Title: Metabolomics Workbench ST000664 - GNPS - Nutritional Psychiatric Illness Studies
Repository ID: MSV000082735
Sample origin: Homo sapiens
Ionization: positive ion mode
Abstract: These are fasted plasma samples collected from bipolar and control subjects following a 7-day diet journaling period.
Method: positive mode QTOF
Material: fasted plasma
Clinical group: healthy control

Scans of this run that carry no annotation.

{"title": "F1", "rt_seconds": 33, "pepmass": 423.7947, "mass_to_charge": [221.1535, 347.0262, 389.2237, 377.2509, 346.0173], "relInt": [100, 75, 53, 26, 25]}

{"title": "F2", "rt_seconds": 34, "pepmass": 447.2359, "mass_to_charge": [447.2379, 59.0622, 60.0650, 430.1951, 429.3371, 429.0022, 411.2900, 261.1126, 105.0700, 429.2927], "relInt": [100, 20, 4, 2, 2, 2, 2, 1, 1, 1]}

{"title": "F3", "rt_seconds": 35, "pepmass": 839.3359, "mass_to_charge": [453.1671, 425.1365, 839.3401], "relInt": [100, 34, 10]}

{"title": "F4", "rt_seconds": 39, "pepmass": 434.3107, "mass_to_charge": [417.2169, 119.0854, 120.0887, 434.3113, 135.0798, 136.0830, 121.0920, 283.1432, 282.1399, 137.0855], "relInt": [100, 41, 28, 26, 17, 12, 8, 7, 5, 5]}

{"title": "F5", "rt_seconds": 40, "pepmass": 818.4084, "mass_to_charge": [415.2106, 432.2372, 387.1795, 818.4091, 404.2059, 119.0848, 281.1373, 135.0795, 267.1213], "relInt": [100, 51, 30, 19, 17, 12, 7, 3, 2]}

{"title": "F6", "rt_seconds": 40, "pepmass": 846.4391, "mass_to_charge": [415.2104, 432.2369, 846.4406, 119.0855, 281.1380, 135.0803, 295.1174, 397.2010], "relInt": [100, 42, 16, 12, 8, 4, 2, 2]}

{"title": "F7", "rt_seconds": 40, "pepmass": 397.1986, "mass_to_charge": [397.1974, 119.0843, 263.1214, 115.0508, 380.2156, 145.0985, 336.9810, 149.0242, 380.2592, 169.0968], "relInt": [100, 77, 6, 5, 5, 5, 5, 3, 3, 3]}

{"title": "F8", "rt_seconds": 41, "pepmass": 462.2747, "mass_to_charge": [462.2712, 417.2140, 119.0852, 120.0883, 416.2137, 445.1113, 135.0803, 121.0919, 136.0824, 282.1374], "relInt": [100, 59, 24, 14, 9, 7, 6, 5, 5, 4]}

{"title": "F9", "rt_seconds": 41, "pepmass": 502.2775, "mass_to_charge": [502.2774, 88.0756, 415.2101, 119.0845, 135.0785, 467.3680, 295.1125, 431.3557, 217.0161, 449.3680], "relInt": [100, 18, 17, 10, 2, 2, 2, 2, 1, 1]}

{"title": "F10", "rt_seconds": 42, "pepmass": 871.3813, "mass_to_charge": [456.1665, 455.1661, 457.1705, 871.3763, 454.1687, 453.1676, 437.1919], "relInt": [100, 81, 62, 25, 23, 10, 4]}

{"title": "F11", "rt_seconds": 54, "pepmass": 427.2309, "mass_to_charge": [427.2334, 59.0625, 410.3166, 232.9895, 391.3228, 324.3326, 373.3086, 363.3257, 409.3353, 284.1681], "relInt": [100, 42, 8, 6, 4, 4, 3, 3, 3, 3]}

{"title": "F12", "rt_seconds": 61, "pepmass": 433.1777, "mass_to_charge": [416.2129, 119.0858, 120.0891, 135.0807, 433.1778, 136.0846, 282.1432, 281.1401, 107.0874, 398.2021], "relInt": [100, 44, 20, 19, 14, 10, 8, 4, 3, 2]}

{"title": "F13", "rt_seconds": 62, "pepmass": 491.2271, "mass_to_charge": [491.2256, 59.0626, 431.2361, 432.2162, 473.3414, 473.3664, 437.3353, 473.3806, 403.3640, 432.2478], "relInt": [100, 29, 7, 6, 6, 5, 3, 3, 2, 2]}

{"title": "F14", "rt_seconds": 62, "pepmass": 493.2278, "mass_to_charge": [493.2232, 476.2946, 217.0168, 195.0355, 59.0623, 475.3806, 364.1787, 252.0559, 420.2303, 457.3627], "relInt": [100, 39, 29, 26, 23, 16, 12, 10, 10, 10]}

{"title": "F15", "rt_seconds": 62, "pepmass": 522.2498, "mass_to_charge": [505.2186, 522.2448, 449.1489, 393.0841, 105.0700, 265.1081, 385.1645, 119.0491, 337.0282, 260.9903], "relInt": [100, 53, 52, 23, 21, 11, 11, 11, 5, 4]}

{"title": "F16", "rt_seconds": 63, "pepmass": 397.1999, "mass_to_charge": [397.1976, 119.0849, 263.1264, 117.0725, 129.0559, 135.0790, 111.0436, 83.0499, 199.1116, 69.0347], "relInt": [100, 73, 46, 3, 3, 2, 2, 2, 2, 2]}

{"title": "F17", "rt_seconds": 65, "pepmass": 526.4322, "mass_to_charge": [526.4265, 327.2031, 491.3674, 509.3994, 468.3049, 509.3759, 455.3553, 249.1833, 267.1977, 473.3484], "relInt": [100, 30, 25, 13, 13, 12, 8, 8, 7, 7]}

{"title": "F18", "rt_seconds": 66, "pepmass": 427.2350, "mass_to_charge": [427.2325, 59.0622, 232.9894, 391.3171, 410.2068, 409.3012, 392.2948, 381.3162, 195.0408, 410.3111], "relInt": [100, 39, 7, 5, 4, 3, 2, 2, 2, 2]}

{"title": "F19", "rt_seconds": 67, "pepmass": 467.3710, "mass_to_charge": [467.3673, 449.3628, 431.3508, 413.3393, 279.2321, 319.2337, 337.2354, 403.3546, 385.3477, 432.3462], "relInt": [100, 68, 53, 43, 13, 12, 12, 12, 8, 7]}

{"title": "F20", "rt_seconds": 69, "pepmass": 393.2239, "mass_to_charge": [376.2598, 149.0228, 376.3115, 302.1783, 376.2876, 358.3003, 357.2893, 358.2757, 266.2434, 232.9928], "relInt": [100, 25, 16, 14, 13, 9, 9, 7, 6, 5]}

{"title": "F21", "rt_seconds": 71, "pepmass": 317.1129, "mass_to_charge": [317.1129, 256.9641, 282.2512, 300.2637, 274.9749, 98.9739, 214.9594, 264.2432, 81.0684, 86.1011], "relInt": [100, 47, 19, 11, 9, 8, 5, 3, 3, 3]}

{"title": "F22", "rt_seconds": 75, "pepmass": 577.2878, "mass_to_charge": [577.2881, 59.0620, 560.3940, 278.2228, 419.1877, 233.1910, 519.3297, 517.2797, 343.1868], "relInt": [100, 12, 6, 3, 2, 1, 1, 1, 1]}

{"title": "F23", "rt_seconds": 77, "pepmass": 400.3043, "mass_to_charge": [271.1526, 383.2745, 400.3024, 165.0924, 199.0723, 266.1391, 121.0648, 135.0849, 300.1651, 59.0645], "relInt": [100, 88, 73, 21, 16, 14, 12, 11, 10, 9]}

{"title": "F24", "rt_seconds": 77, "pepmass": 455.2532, "mass_to_charge": [455.2527, 59.0627, 419.3497, 321.2302, 391.3601, 437.3490, 420.3460, 397.2009, 420.2794, 401.3456], "relInt": [100, 97, 5, 5, 3, 3, 3, 3, 2, 2]}

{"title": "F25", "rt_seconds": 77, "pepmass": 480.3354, "mass_to_charge": [480.3309, 339.2845, 463.3375, 427.3163, 339.2724, 281.0490, 471.8234, 445.3445, 177.1124, 398.2930], "relInt": [100, 41, 32, 29, 28, 23, 18, 16, 14, 12]}

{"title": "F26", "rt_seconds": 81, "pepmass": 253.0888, "mass_to_charge": [195.0367, 116.9681, 59.0628, 253.0913, 134.9786, 88.9376], "relInt": [100, 65, 40, 12, 6, 3]}

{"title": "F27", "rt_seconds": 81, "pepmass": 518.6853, "mass_to_charge": [184.0746, 500.3150, 473.2116, 455.1753, 104.1071, 483.3741, 86.0985, 483.3229, 176.1474, 104.1201], "relInt": [100, 46, 35, 34, 24, 15, 13, 10, 9, 7]}

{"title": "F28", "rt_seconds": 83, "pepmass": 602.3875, "mass_to_charge": [544.3376, 184.0729, 602.3849, 526.3275, 104.1063], "relInt": [100, 13, 9, 6, 3]}

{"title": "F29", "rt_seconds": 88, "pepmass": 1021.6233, "mass_to_charge": [520.3370, 1021.6162, 544.3353, 542.3173, 502.3246, 543.3171, 184.0750, 496.3408], "relInt": [100, 54, 21, 5, 5, 4, 2, 2]}

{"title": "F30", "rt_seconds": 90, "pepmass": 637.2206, "mass_to_charge": [637.2186, 59.0631, 620.4322, 577.3668, 443.2431, 443.3089, 635.1762, 619.4319, 559.3730, 291.2303], "relInt": [100, 12, 6, 5, 2, 2, 1, 1, 1, 1]}

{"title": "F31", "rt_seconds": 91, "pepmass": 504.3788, "mass_to_charge": [504.3775, 487.3548, 363.2881, 361.2119, 360.2138, 165.0898, 293.2349, 359.1977, 292.2325, 177.1078], "relInt": [100, 61, 22, 16, 9, 5, 5, 4, 4, 4]}

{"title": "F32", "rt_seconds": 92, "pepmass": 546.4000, "mass_to_charge": [529.3716, 184.0717, 403.2330, 291.2307, 528.3417, 133.0847, 247.2033, 177.1107, 89.0596, 335.2549], "relInt": [100, 55, 24, 19, 14, 13, 12, 8, 7, 7]}

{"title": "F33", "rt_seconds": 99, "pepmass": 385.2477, "mass_to_charge": [59.0627, 385.2470], "relInt": [100, 55]}

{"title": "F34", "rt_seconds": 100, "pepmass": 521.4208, "mass_to_charge": [521.4164, 184.0737, 503.3359, 462.2543, 195.0347, 185.0760, 503.4084, 104.1085, 504.2408, 485.4007], "relInt": [100, 90, 34, 29, 29, 27, 26, 20, 15, 10]}

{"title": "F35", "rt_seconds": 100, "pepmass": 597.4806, "mass_to_charge": [597.4737, 535.2866, 498.3431, 59.0625, 479.2533, 534.3018, 104.1076, 580.1736, 184.0757, 497.3395], "relInt": [100, 35, 21, 19, 13, 12, 11, 9, 6, 6]}

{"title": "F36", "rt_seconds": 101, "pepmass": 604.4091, "mass_to_charge": [546.3542, 587.4146, 184.0725, 528.3454, 305.2463, 447.2571, 519.3234, 104.1057, 133.0861], "relInt": [100, 16, 9, 7, 4, 3, 2, 2, 2]}

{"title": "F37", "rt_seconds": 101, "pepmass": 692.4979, "mass_to_charge": [498.3436, 692.4911, 497.3421, 496.3334, 518.3228, 184.0723, 675.4567, 480.3316, 632.2698, 675.4816], "relInt": [100, 86, 35, 12, 12, 10, 7, 7, 7, 6]}

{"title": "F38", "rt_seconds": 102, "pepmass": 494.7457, "mass_to_charge": [476.3519, 184.0736, 435.1736, 250.2684, 163.1183], "relInt": [100, 68, 57, 43, 12]}

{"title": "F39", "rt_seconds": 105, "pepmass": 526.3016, "mass_to_charge": [526.2996, 327.2009, 518.3192, 509.4020, 483.2454, 133.0841, 104.1058, 459.2468, 177.1095, 89.0586], "relInt": [100, 76, 30, 27, 20, 18, 14, 12, 11, 10]}

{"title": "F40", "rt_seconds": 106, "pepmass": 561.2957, "mass_to_charge": [561.2979, 59.0621, 544.3899, 502.2368, 543.3970, 404.2392, 281.1713, 104.1087, 283.1836, 518.3214], "relInt": [100, 11, 9, 4, 1, 1, 1, 1, 1, 1]}

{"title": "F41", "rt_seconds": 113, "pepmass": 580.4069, "mass_to_charge": [522.3553, 580.4054, 184.0731, 504.3437, 104.1079], "relInt": [100, 11, 11, 7, 3]}

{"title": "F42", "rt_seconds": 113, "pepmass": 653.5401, "mass_to_charge": [653.5421, 59.0615, 459.3408, 513.3334, 595.3764, 544.3451, 184.0804, 515.3820, 459.2393, 535.2099], "relInt": [100, 14, 6, 2, 2, 1, 1, 1, 1, 1]}

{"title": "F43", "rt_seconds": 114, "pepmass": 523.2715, "mass_to_charge": [184.0735, 505.3482, 185.0759, 104.1077, 105.1112, 340.2931, 125.0003, 86.0977, 521.6830, 258.1121], "relInt": [100, 49, 27, 22, 6, 6, 6, 5, 3, 3]}

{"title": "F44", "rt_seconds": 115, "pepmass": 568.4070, "mass_to_charge": [510.3537, 184.0720, 509.2602, 533.4536, 523.3564, 492.3371, 326.2198], "relInt": [100, 33, 7, 5, 3, 2, 2]}

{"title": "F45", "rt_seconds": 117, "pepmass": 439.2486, "mass_to_charge": [319.1936, 439.2486, 379.2155, 337.2051, 320.2004, 263.1271, 318.1774, 207.1022, 161.1321], "relInt": [100, 19, 18, 12, 4, 3, 2, 2, 2]}

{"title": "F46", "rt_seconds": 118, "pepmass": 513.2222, "mass_to_charge": [513.2225, 195.0340, 232.9837, 319.1924, 496.4052, 478.3940, 250.9959, 184.0717, 461.9569, 495.3514], "relInt": [100, 16, 14, 13, 11, 6, 6, 4, 3, 3]}

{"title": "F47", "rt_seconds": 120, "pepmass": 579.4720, "mass_to_charge": [579.4763, 59.0628, 561.4875, 355.2216, 385.2970, 519.2281, 480.3528, 534.3456, 549.1647, 562.4254], "relInt": [100, 13, 11, 7, 6, 5, 4, 4, 4, 3]}

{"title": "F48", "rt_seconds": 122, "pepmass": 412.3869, "mass_to_charge": [412.3869, 59.0625, 218.0183, 217.0173, 232.9830, 100.1118, 293.0046, 395.2318, 374.2935], "relInt": [100, 79, 19, 12, 7, 5, 5, 2, 2]}

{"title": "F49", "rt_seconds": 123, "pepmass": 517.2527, "mass_to_charge": [517.2579, 458.2870, 119.0867, 502.3409, 104.1088, 499.3694, 237.1287, 105.0675, 463.3626, 105.1123], "relInt": [100, 96, 65, 25, 20, 18, 17, 13, 12, 11]}

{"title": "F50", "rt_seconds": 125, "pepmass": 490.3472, "mass_to_charge": [59.0615, 327.2898, 370.2166, 473.3565, 145.1003, 195.0354, 175.1464], "relInt": [100, 46, 33, 28, 20, 12, 11]}

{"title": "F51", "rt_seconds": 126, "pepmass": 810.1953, "mass_to_charge": [616.1724, 810.2017, 616.4601, 532.3391, 769.2999, 557.1682, 615.4866, 510.3535, 769.2681], "relInt": [100, 90, 17, 6, 4, 3, 3, 2, 2]}

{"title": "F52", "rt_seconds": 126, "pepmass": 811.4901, "mass_to_charge": [617.4764, 617.1749, 811.4946, 510.3435, 616.1653, 770.2833, 616.1920, 532.3452, 617.3253, 793.5170], "relInt": [100, 75, 30, 15, 8, 8, 7, 7, 5, 5]}

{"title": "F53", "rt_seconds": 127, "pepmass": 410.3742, "mass_to_charge": [410.3725, 59.0622, 149.0220, 393.3078, 393.2338, 115.0790, 393.2159, 261.1414, 375.2496, 254.2248], "relInt": [100, 45, 16, 9, 6, 3, 2, 2, 2, 2]}

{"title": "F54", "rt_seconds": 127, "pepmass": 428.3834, "mass_to_charge": [393.3408, 59.0618, 369.2155, 375.3216, 308.1863, 411.3622, 393.3308, 326.2148, 307.1978, 95.0856], "relInt": [100, 94, 62, 50, 30, 26, 17, 15, 11, 8]}

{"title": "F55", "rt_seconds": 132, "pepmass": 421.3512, "mass_to_charge": [421.3564, 239.1489, 326.0405, 133.0856, 89.0594, 256.9995, 403.3514, 107.0853, 146.9775], "relInt": [100, 90, 42, 34, 20, 19, 7, 3, 2]}

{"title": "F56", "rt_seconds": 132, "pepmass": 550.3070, "mass_to_charge": [533.2791, 119.0856, 550.3048, 120.0889, 399.2073, 264.1307, 398.2057, 133.0645, 413.1890, 263.1279], "relInt": [100, 21, 16, 11, 6, 5, 4, 4, 4, 4]}

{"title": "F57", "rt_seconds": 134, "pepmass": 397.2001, "mass_to_charge": [397.2018, 119.0856, 296.1974, 149.0212, 295.2007, 352.3257, 315.1572, 197.1286, 314.2041, 380.3367], "relInt": [100, 80, 33, 19, 18, 15, 12, 11, 11, 8]}

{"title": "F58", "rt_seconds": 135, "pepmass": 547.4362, "mass_to_charge": [547.4304, 488.2788, 342.3103, 529.4219, 489.2241, 146.9824, 487.2817, 531.2710, 511.4084, 397.3128], "relInt": [100, 84, 30, 28, 25, 16, 15, 13, 12, 11]}

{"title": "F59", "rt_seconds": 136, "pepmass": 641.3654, "mass_to_charge": [111.0916, 641.3581, 447.3419, 583.2555, 542.4466, 560.4693, 195.0299, 578.4907, 623.4532, 592.4542], "relInt": [100, 99, 17, 11, 6, 4, 4, 3, 3, 3]}

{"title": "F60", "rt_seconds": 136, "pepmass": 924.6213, "mass_to_charge": [394.3520, 377.3238, 195.1218, 924.6158, 411.0468, 531.2670, 412.0546, 217.0211, 668.2679], "relInt": [100, 61, 31, 14, 7, 5, 4, 3, 2]}
